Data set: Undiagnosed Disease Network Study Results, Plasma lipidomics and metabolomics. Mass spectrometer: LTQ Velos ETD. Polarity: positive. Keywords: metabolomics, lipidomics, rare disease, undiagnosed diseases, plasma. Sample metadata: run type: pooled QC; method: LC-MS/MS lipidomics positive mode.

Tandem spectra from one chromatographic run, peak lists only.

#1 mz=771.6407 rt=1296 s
753.616 (12), 712.556 (4), 711.548 (15), 710.603 (2), 630.703 (1), 504.369 (1), 185.029 (3), 184.074 (100)

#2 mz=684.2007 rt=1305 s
429.088 (32), 359.028 (88), 355.070 (64), 341.018 (100), 285.009 (22), 281.051 (18), 239.095 (17), 225.043 (33), 221.084 (48), 149.045 (35)

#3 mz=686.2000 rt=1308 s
361.026 (91), 359.028 (74), 357.067 (67), 355.070 (62), 343.015 (100), 342.017 (55), 341.017 (94), 225.043 (46), 221.084 (73), 149.045 (62)

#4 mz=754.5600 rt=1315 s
736.660 (42), 735.677 (9), 613.653 (3), 394.306 (54), 393.336 (100), 392.370 (67), 363.286 (14), 362.303 (25), 361.263 (13), 295.367 (2)

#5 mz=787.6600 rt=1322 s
769.784 (11), 768.713 (5), 727.660 (1), 524.437 (2), 186.117 (5), 185.059 (14), 184.084 (100)

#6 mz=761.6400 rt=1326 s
761.642 (2), 743.756 (20), 742.866 (3), 186.049 (11), 185.061 (29), 184.064 (100)

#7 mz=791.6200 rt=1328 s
187.081 (1), 186.077 (17), 185.077 (29), 184.073 (100), 125.000 (4)

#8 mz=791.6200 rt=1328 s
762.071 (2), 186.041 (12), 185.036 (27), 184.067 (100)

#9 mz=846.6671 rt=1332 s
833.837 (2), 828.808 (2), 816.916 (11), 816.184 (4), 789.364 (2), 788.730 (100), 787.668 (52), 786.854 (4), 663.586 (2), 184.172 (6)

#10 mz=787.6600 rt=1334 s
769.701 (16), 768.750 (3), 186.023 (7), 185.075 (28), 184.053 (100)

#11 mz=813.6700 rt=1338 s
795.820 (18), 794.759 (14), 753.653 (2), 186.053 (7), 185.048 (24), 184.033 (100)

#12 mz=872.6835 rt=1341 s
855.752 (16), 855.060 (23), 842.523 (47), 841.350 (9), 833.765 (29), 814.748 (56), 813.685 (100), 812.879 (17), 309.316 (12), 184.090 (11)

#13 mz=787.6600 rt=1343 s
769.777 (16), 768.771 (7), 663.514 (1), 186.081 (5), 185.073 (21), 184.102 (100)

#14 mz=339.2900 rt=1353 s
321.251 (17), 265.232 (100), 247.247 (60), 149.111 (19), 135.086 (31), 121.062 (23), 109.083 (21), 97.086 (13), 95.049 (24), 81.086 (20)

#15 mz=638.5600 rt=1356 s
621.604 (100), 620.611 (16), 603.581 (94), 341.320 (10), 340.287 (15), 339.281 (14), 338.307 (11), 337.273 (7), 311.294 (20), 283.255 (18)

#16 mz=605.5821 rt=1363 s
588.590 (100), 587.642 (8), 586.588 (1), 571.206 (2), 570.572 (61), 569.737 (4), 346.345 (49), 345.361 (3), 300.254 (3), 299.251 (61)

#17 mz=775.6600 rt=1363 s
775.657 (4), 757.685 (10), 756.711 (15), 651.711 (2), 650.685 (2), 186.053 (5), 185.050 (20), 184.028 (100)

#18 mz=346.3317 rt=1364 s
272.294 (100), 271.279 (12), 254.256 (53), 253.315 (8), 149.064 (12), 135.088 (20), 121.151 (18), 97.115 (9), 95.103 (9), 81.080 (8)

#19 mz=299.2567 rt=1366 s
243.224 (86), 225.224 (100), 199.056 (13), 137.116 (19), 123.125 (26), 111.107 (15), 109.106 (30), 95.121 (32), 83.116 (13), 81.093 (29)

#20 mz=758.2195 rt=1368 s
415.036 (55), 359.028 (64), 355.069 (45), 341.017 (71), 299.061 (79), 281.050 (100), 225.042 (31), 221.084 (52), 184.073 (46), 149.045 (70)

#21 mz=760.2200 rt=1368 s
417.034 (24), 359.028 (23), 343.015 (20), 341.017 (28), 299.061 (39), 283.048 (23), 281.050 (50), 221.084 (29), 184.073 (100), 149.045 (46)

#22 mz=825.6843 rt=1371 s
816.496 (1), 807.749 (23), 796.436 (10), 795.557 (2), 766.700 (32), 765.754 (17), 764.789 (3), 642.782 (1), 185.046 (2), 184.101 (100)

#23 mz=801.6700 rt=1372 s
801.667 (2), 783.778 (9), 782.760 (16), 186.053 (3), 185.050 (17), 184.042 (100)

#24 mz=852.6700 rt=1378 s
822.919 (5), 822.088 (3), 809.728 (3), 793.683 (38), 792.676 (22), 669.736 (4), 565.553 (3), 186.111 (6), 185.053 (21), 184.039 (100)

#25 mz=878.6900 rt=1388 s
869.818 (3), 848.588 (3), 819.773 (9), 818.677 (5), 695.745 (3), 694.752 (3), 591.548 (5), 186.058 (6), 185.032 (22), 184.020 (100)

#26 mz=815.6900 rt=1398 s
815.686 (1), 797.721 (29), 186.086 (10), 185.063 (27), 184.067 (100)

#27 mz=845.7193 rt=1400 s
638.622 (9), 613.612 (6), 612.604 (16), 521.827 (10), 521.330 (6), 264.268 (7), 186.078 (8), 185.076 (11), 184.073 (100), 104.107 (10)

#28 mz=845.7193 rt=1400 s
837.256 (31), 836.476 (100), 827.728 (20), 816.431 (66), 807.045 (8), 631.717 (17), 630.675 (28), 531.009 (17), 530.181 (15), 184.027 (10)

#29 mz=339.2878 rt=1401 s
265.248 (100), 247.244 (53), 163.172 (11), 149.162 (17), 135.111 (24), 121.098 (22), 109.078 (19), 97.099 (13), 95.096 (24), 81.105 (17)

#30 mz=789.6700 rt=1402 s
771.817 (12), 770.752 (12), 186.078 (4), 185.057 (18), 184.068 (100)

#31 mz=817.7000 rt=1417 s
799.846 (13), 798.948 (2), 788.805 (2), 787.653 (1), 774.639 (2), 757.646 (2), 186.058 (9), 185.056 (30), 184.059 (100)

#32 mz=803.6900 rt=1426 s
785.766 (8), 784.788 (17), 186.027 (2), 185.037 (16), 184.088 (100)

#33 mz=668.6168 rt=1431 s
668.626 (73), 650.699 (2), 386.346 (3), 358.344 (2), 311.906 (3), 311.294 (100), 283.885 (2), 283.267 (88)

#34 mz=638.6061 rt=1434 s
620.577 (3), 356.327 (5), 328.304 (4), 311.892 (4), 311.275 (100), 283.274 (89)

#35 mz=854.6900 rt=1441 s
836.710 (1), 824.459 (1), 795.656 (20), 794.663 (11), 671.690 (2), 186.095 (3), 185.031 (11), 184.051 (100)

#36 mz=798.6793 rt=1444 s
692.758 (2), 629.167 (2), 615.631 (2), 282.279 (2), 264.268 (23), 252.269 (2), 185.077 (7), 184.073 (100), 125.000 (4), 104.108 (3)

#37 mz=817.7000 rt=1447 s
799.807 (31), 798.661 (2), 761.640 (2), 757.630 (4), 693.702 (23), 692.781 (2), 671.703 (12), 186.068 (8), 185.046 (28), 184.067 (100)

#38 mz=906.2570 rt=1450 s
429.088 (35), 359.028 (65), 355.070 (100), 341.017 (75), 299.061 (40), 281.051 (49), 225.043 (39), 221.084 (69), 184.073 (89), 149.045 (48)

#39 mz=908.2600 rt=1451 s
359.028 (70), 357.068 (52), 356.070 (46), 355.069 (100), 341.017 (69), 299.061 (44), 281.051 (65), 225.043 (45), 221.084 (93), 149.045 (76)

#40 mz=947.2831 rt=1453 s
931.651 (10), 930.818 (13), 929.901 (15), 918.701 (9), 889.825 (9), 888.731 (9), 838.822 (8), 837.846 (23), 816.768 (100), 815.864 (19)

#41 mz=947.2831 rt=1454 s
928.608 (4), 826.344 (4), 781.113 (4), 708.392 (7), 654.618 (5), 649.314 (4), 590.005 (3), 242.045 (3), 185.075 (3), 184.073 (100)

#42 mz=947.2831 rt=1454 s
930.599 (1), 929.743 (4), 928.799 (4), 888.831 (1), 838.824 (1), 837.627 (5), 816.423 (2), 815.709 (100), 709.481 (1), 708.379 (2)

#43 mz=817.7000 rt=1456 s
799.845 (29), 799.068 (2), 186.073 (10), 185.078 (28), 184.097 (100)

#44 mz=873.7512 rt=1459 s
856.660 (82), 855.730 (100), 844.687 (43), 838.873 (37), 837.876 (47), 815.750 (43), 814.715 (46), 813.785 (29), 690.445 (58), 635.492 (52)

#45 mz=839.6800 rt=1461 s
839.689 (20), 780.613 (100), 779.611 (27), 778.604 (1), 656.622 (90), 655.618 (37), 654.615 (10), 634.639 (2), 616.628 (1), 146.982 (9)

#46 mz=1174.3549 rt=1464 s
1083.929 (7), 1027.560 (6), 610.141 (7), 545.279 (6), 506.947 (6), 363.745 (6), 238.079 (9), 237.079 (100), 223.062 (8), 162.145 (7)

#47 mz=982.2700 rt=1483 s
505.101 (81), 504.055 (44), 503.087 (66), 431.050 (71), 430.087 (59), 429.079 (100), 355.168 (47), 340.985 (32), 282.168 (30), 281.033 (70)

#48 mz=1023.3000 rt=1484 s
1006.049 (87), 1004.924 (100), 988.979 (43), 965.008 (47), 963.961 (61), 962.915 (73), 935.874 (32), 865.829 (35), 852.970 (28), 721.681 (28)

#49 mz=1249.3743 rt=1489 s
874.507 (7), 774.183 (8), 759.980 (7), 319.181 (7), 255.176 (7), 239.075 (12), 238.081 (21), 237.079 (100), 223.064 (11), 207.071 (8)

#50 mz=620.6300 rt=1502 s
620.633 (100), 602.621 (16), 601.610 (8), 283.282 (19), 282.279 (17), 266.277 (11), 265.271 (75), 264.268 (70), 251.256 (14), 250.253 (15)

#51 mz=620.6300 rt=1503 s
603.335 (7), 602.596 (100), 601.621 (95), 590.655 (12), 589.568 (15), 266.253 (16), 265.264 (46), 264.281 (46), 251.260 (9), 250.238 (9)

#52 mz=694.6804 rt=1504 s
685.960 (8), 677.557 (33), 676.644 (100), 659.554 (11), 658.512 (9), 636.425 (8), 635.304 (11), 634.204 (12), 311.315 (44), 309.325 (39)

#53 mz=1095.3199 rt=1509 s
1078.101 (51), 1077.278 (100), 1075.960 (24), 1075.002 (28), 1049.402 (30), 1036.414 (34), 1035.715 (61), 1010.537 (44), 1008.036 (30), 963.741 (43)

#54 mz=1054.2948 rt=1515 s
359.028 (45), 355.070 (100), 341.017 (54), 299.061 (66), 285.009 (36), 281.050 (68), 239.094 (32), 225.043 (51), 221.084 (73), 149.045 (55)

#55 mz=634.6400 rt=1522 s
616.637 (18), 368.388 (10), 284.284 (6), 283.282 (23), 282.279 (18), 266.276 (27), 265.271 (100), 264.268 (75), 253.272 (12), 252.268 (10)

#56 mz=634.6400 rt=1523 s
616.698 (100), 615.752 (34), 604.716 (11), 603.737 (5), 369.440 (3), 283.327 (4), 282.300 (4), 266.298 (17), 265.305 (36), 264.307 (30)

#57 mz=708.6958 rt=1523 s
691.519 (36), 690.524 (100), 673.430 (14), 663.463 (72), 650.703 (89), 650.049 (27), 648.541 (16), 632.616 (46), 523.539 (14), 411.393 (11)

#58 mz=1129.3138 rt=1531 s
359.028 (52), 355.069 (77), 341.017 (67), 299.061 (58), 285.009 (40), 281.050 (72), 239.094 (30), 225.043 (64), 221.084 (100), 149.045 (83)

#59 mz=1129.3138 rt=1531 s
359.028 (56), 356.070 (40), 355.069 (89), 341.017 (66), 299.061 (65), 285.009 (44), 281.051 (77), 225.043 (67), 221.084 (100), 149.045 (87)

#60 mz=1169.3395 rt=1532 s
1153.155 (58), 1152.012 (99), 1126.668 (100), 1085.093 (26), 995.490 (40), 960.844 (26), 833.882 (27), 729.008 (25), 721.310 (29), 612.102 (22)

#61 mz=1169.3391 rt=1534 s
1152.146 (41), 1151.125 (100), 1123.461 (27), 1111.830 (36), 1111.015 (98), 1109.726 (79), 1108.817 (87), 1095.066 (30), 1011.106 (36), 899.409 (28)

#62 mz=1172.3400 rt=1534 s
1155.051 (79), 1153.951 (100), 1136.691 (60), 1128.157 (71), 1114.652 (93), 1109.783 (66), 1090.821 (61), 1087.218 (92), 868.040 (75), 822.480 (58)

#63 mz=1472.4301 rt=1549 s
1454.301 (11), 1449.517 (4), 1423.507 (100), 1422.721 (28), 1421.865 (12), 1420.399 (5), 1409.256 (5), 1398.488 (4), 1201.387 (7), 1144.114 (4)

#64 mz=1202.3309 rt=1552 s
359.028 (71), 355.070 (85), 341.017 (83), 299.061 (79), 285.008 (45), 281.050 (98), 239.095 (43), 225.042 (77), 221.084 (100), 149.045 (84)

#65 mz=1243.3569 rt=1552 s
1226.846 (38), 1226.103 (100), 1213.730 (60), 1186.100 (42), 1183.997 (74), 1181.074 (30), 1159.554 (30), 1128.312 (35), 895.985 (58), 683.438 (35)

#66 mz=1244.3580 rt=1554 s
1228.857 (43), 1228.103 (76), 1225.138 (52), 1214.569 (40), 1204.575 (100), 1198.303 (45), 952.094 (46), 898.296 (60), 845.871 (60), 694.375 (42)

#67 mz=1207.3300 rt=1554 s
361.029 (47), 359.030 (39), 357.070 (51), 343.015 (40), 281.049 (81), 227.037 (34), 226.042 (36), 225.043 (44), 221.084 (100), 149.045 (54)

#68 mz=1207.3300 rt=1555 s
505.172 (53), 432.171 (61), 431.077 (100), 430.095 (64), 429.154 (55), 357.167 (58), 356.062 (45), 355.072 (54), 283.139 (44), 281.067 (50)

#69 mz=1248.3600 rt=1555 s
1231.196 (52), 1230.067 (100), 1215.170 (14), 1212.367 (33), 1188.312 (68), 1118.182 (28), 1115.214 (15), 1060.929 (17), 1018.389 (16), 561.547 (17)

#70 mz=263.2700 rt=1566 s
245.226 (2), 245.150 (1), 146.154 (2), 132.138 (100), 121.101 (1), 109.101 (2), 104.992 (3), 95.085 (1)

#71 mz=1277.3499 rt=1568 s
359.028 (53), 355.069 (71), 341.017 (64), 299.061 (78), 285.009 (43), 281.051 (92), 239.095 (32), 225.042 (82), 221.084 (100), 149.045 (96)

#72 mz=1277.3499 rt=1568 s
359.028 (64), 355.069 (80), 341.017 (69), 299.061 (80), 285.009 (57), 281.051 (100), 239.094 (38), 225.043 (89), 221.084 (97), 149.045 (84)

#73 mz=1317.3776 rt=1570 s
1301.105 (30), 1300.264 (100), 1282.270 (40), 1274.780 (38), 1272.148 (20), 1260.558 (38), 1258.481 (70), 1023.288 (16), 918.466 (15), 913.901 (16)

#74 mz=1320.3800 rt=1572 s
1303.278 (72), 1302.244 (63), 1276.528 (51), 1260.039 (100), 1232.313 (56), 1202.589 (73), 1119.874 (79), 1037.932 (56), 1017.448 (56), 895.721 (64)

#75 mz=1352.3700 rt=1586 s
504.132 (24), 503.107 (37), 431.094 (35), 430.075 (45), 429.098 (96), 357.096 (23), 356.068 (32), 355.086 (100), 341.061 (31), 281.017 (28)

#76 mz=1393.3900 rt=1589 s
1375.290 (87), 1356.154 (100), 1334.656 (68), 1297.375 (41), 1291.593 (63), 1150.029 (37), 941.854 (38), 906.962 (39), 888.020 (32), 440.265 (39)

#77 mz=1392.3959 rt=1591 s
1375.170 (100), 1374.050 (61), 1348.971 (58), 1348.314 (54), 1332.113 (93), 1290.809 (100), 1278.015 (55), 1233.971 (59), 717.870 (49), 515.364 (54)

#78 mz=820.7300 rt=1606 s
803.725 (100), 603.562 (31), 575.549 (34), 574.537 (23), 549.504 (28), 547.495 (32), 546.495 (23), 523.464 (56), 522.516 (55), 521.509 (37)

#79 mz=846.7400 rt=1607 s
829.779 (100), 828.956 (13), 811.855 (7), 601.532 (20), 600.535 (16), 575.544 (19), 574.536 (16), 549.475 (27), 548.513 (28), 547.509 (12)

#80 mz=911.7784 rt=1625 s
412.862 (48), 408.335 (46), 334.092 (44), 319.696 (72), 291.230 (100), 279.108 (48), 247.938 (46), 134.077 (60), 109.101 (74), 96.087 (55)

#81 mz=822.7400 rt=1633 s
805.832 (60), 577.570 (59), 576.567 (41), 551.562 (80), 550.567 (74), 549.546 (97), 548.547 (72), 523.521 (100), 522.534 (89), 521.534 (31)

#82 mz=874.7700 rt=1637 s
857.899 (100), 856.894 (19), 603.632 (42), 602.653 (41), 601.668 (18), 577.602 (35), 576.617 (39), 575.609 (46), 574.613 (38), 573.549 (12)

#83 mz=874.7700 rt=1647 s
857.893 (100), 856.922 (12), 601.605 (28), 600.616 (21), 579.620 (11), 578.636 (11), 577.592 (24), 576.600 (21), 575.616 (15), 574.640 (10)

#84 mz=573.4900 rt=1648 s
517.512 (10), 499.554 (11), 339.314 (10), 337.324 (23), 317.278 (57), 313.327 (100), 311.306 (13), 299.292 (8), 261.247 (15), 243.229 (18)

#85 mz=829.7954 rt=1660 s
813.820 (1), 812.807 (7), 571.412 (18), 570.614 (100), 524.495 (6), 523.582 (43)

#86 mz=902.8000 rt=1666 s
885.870 (56), 884.932 (47), 867.865 (6), 866.879 (5), 605.555 (21), 604.561 (39), 603.590 (63), 602.670 (100), 601.718 (38), 340.348 (1)

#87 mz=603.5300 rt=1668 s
546.622 (36), 528.586 (31), 339.370 (33), 321.367 (29), 320.374 (55), 319.314 (48), 266.317 (27), 265.325 (100), 263.307 (27), 247.300 (21)

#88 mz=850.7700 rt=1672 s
833.765 (19), 579.556 (17), 578.558 (15), 577.556 (100), 576.567 (84), 575.572 (21), 553.541 (62), 552.563 (64), 551.582 (41), 550.556 (22)

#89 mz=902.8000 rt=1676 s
885.835 (100), 884.910 (19), 867.817 (10), 629.662 (9), 605.563 (29), 604.559 (24), 603.549 (48), 602.554 (42), 601.544 (25), 600.567 (11)

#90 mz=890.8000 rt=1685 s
873.920 (100), 605.632 (22), 604.646 (21), 603.611 (70), 602.629 (71), 593.647 (48), 592.646 (54), 591.624 (75), 590.634 (72), 589.623 (27)

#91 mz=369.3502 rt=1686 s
369.348 (100), 287.276 (35), 259.260 (30), 257.219 (33), 243.239 (60), 233.247 (39), 203.196 (29), 189.169 (29), 161.134 (37), 135.130 (30)

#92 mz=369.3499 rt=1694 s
287.304 (62), 259.245 (56), 257.244 (56), 243.213 (100), 233.226 (63), 203.170 (57), 189.164 (46), 161.154 (67), 147.143 (43), 135.124 (57)

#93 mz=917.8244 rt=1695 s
900.955 (84), 899.971 (100), 899.002 (68), 635.703 (30), 634.682 (76), 620.580 (29), 618.641 (39), 617.721 (39), 602.576 (39), 601.742 (34)

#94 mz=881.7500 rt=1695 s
626.612 (4), 625.606 (71), 606.655 (5), 603.650 (6), 600.576 (5), 599.601 (100), 581.623 (6), 580.615 (8), 579.627 (6), 577.606 (8)

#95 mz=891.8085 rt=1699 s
891.802 (83), 874.759 (35), 873.936 (42), 604.673 (72), 603.689 (64), 594.637 (23), 593.560 (28), 592.477 (100), 591.473 (38), 576.542 (29)

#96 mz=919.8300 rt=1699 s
901.792 (100), 887.575 (18), 859.553 (47), 789.542 (18), 747.752 (21), 675.638 (33), 663.790 (30), 637.710 (18), 453.193 (18), 311.252 (25)

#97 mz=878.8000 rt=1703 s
861.857 (31), 605.600 (68), 604.619 (61), 603.629 (19), 581.565 (15), 580.560 (16), 579.573 (98), 578.605 (100), 577.606 (43), 576.607 (14)

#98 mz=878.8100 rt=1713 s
861.838 (19), 605.556 (52), 604.596 (39), 603.577 (11), 581.543 (25), 580.533 (26), 579.546 (100), 578.585 (83), 577.584 (43), 576.551 (12)

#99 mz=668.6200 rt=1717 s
651.637 (13), 650.615 (21), 633.473 (2), 610.327 (3), 608.603 (3), 371.965 (3), 371.363 (62), 370.357 (100), 369.363 (46), 283.276 (19)

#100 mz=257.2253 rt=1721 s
201.180 (48), 187.177 (23), 175.131 (100), 163.144 (13), 161.113 (92), 149.138 (42), 147.081 (64), 135.091 (58), 121.099 (30), 95.108 (10)

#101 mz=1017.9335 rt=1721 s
737.798 (3), 729.755 (5), 687.675 (2), 661.771 (3), 649.668 (61), 647.679 (28), 565.542 (7), 493.518 (8), 369.366 (100), 243.217 (3)

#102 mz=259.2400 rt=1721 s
217.227 (21), 203.180 (100), 189.194 (48), 175.201 (40), 163.195 (35), 161.144 (39), 149.122 (30), 147.109 (89), 133.131 (47), 95.105 (22)

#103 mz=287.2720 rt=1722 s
231.185 (57), 217.193 (41), 205.202 (33), 203.150 (68), 191.194 (39), 189.137 (50), 175.141 (100), 161.133 (54), 147.098 (28), 135.098 (54)

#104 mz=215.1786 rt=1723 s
173.124 (40), 159.124 (100), 147.190 (13), 145.114 (44), 135.146 (15), 133.095 (73), 131.143 (13), 121.095 (26), 119.090 (48), 95.080 (15)

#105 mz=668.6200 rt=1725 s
651.573 (16), 650.605 (14), 633.193 (2), 525.349 (2), 371.912 (3), 371.281 (67), 370.344 (100), 369.347 (39), 311.274 (14), 283.305 (15)

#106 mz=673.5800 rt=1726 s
370.432 (4), 369.423 (2), 305.248 (5), 304.260 (73), 303.362 (100)

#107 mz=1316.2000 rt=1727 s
1299.025 (61), 1298.115 (100), 1282.204 (17), 1281.093 (20), 1270.135 (23), 1226.202 (15), 1173.127 (19), 1085.121 (24), 1047.365 (16), 945.910 (27)

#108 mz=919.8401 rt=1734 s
919.834 (100), 902.893 (31), 901.025 (35), 646.645 (21), 636.743 (25), 621.653 (22), 620.630 (52), 619.617 (71), 604.594 (42), 603.610 (36)

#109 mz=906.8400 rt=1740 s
889.945 (24), 633.724 (11), 609.626 (11), 608.620 (12), 607.620 (100), 606.635 (94), 605.645 (94), 604.649 (64), 603.640 (19), 577.678 (12)

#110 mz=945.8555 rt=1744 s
945.864 (100), 928.948 (26), 927.952 (23), 885.862 (29), 648.660 (18), 647.644 (14), 646.655 (47), 645.596 (34), 604.579 (13), 603.579 (15)

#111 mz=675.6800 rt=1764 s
658.428 (2), 657.515 (3), 615.468 (2), 371.271 (2), 370.339 (4), 369.409 (2), 307.211 (36), 306.255 (100), 305.247 (74)

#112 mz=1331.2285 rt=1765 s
1313.562 (31), 1295.385 (52), 1270.998 (83), 1253.468 (31), 1130.871 (33), 1041.147 (30), 680.731 (100), 679.553 (69), 673.684 (85), 660.294 (34)

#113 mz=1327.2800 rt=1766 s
1270.325 (42), 1268.283 (41), 1266.888 (63), 1261.679 (46), 1233.339 (43), 1172.779 (38), 858.948 (43), 850.701 (40), 676.871 (100), 502.189 (47)

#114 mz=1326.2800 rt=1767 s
1314.116 (47), 1295.921 (100), 1277.954 (37), 1270.136 (24), 1210.214 (39), 1081.946 (29), 806.913 (24), 675.744 (36), 674.629 (82), 673.830 (32)

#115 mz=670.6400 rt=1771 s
653.552 (45), 652.557 (100), 635.448 (15), 612.424 (17), 541.399 (14), 371.457 (36), 370.364 (43), 369.341 (32), 303.278 (62), 283.220 (22)

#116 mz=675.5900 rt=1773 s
370.369 (4), 369.344 (2), 307.233 (10), 306.252 (77), 305.262 (100)

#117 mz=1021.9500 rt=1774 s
739.864 (47), 738.805 (31), 733.825 (29), 664.762 (29), 653.770 (45), 652.690 (46), 651.674 (38), 371.322 (31), 370.338 (100), 369.356 (81)

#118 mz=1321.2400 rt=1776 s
1303.344 (100), 1302.379 (18), 1293.134 (21), 1285.383 (35), 1277.751 (23), 1263.283 (23), 1261.361 (55), 1236.249 (29), 1233.351 (34), 1149.561 (37)
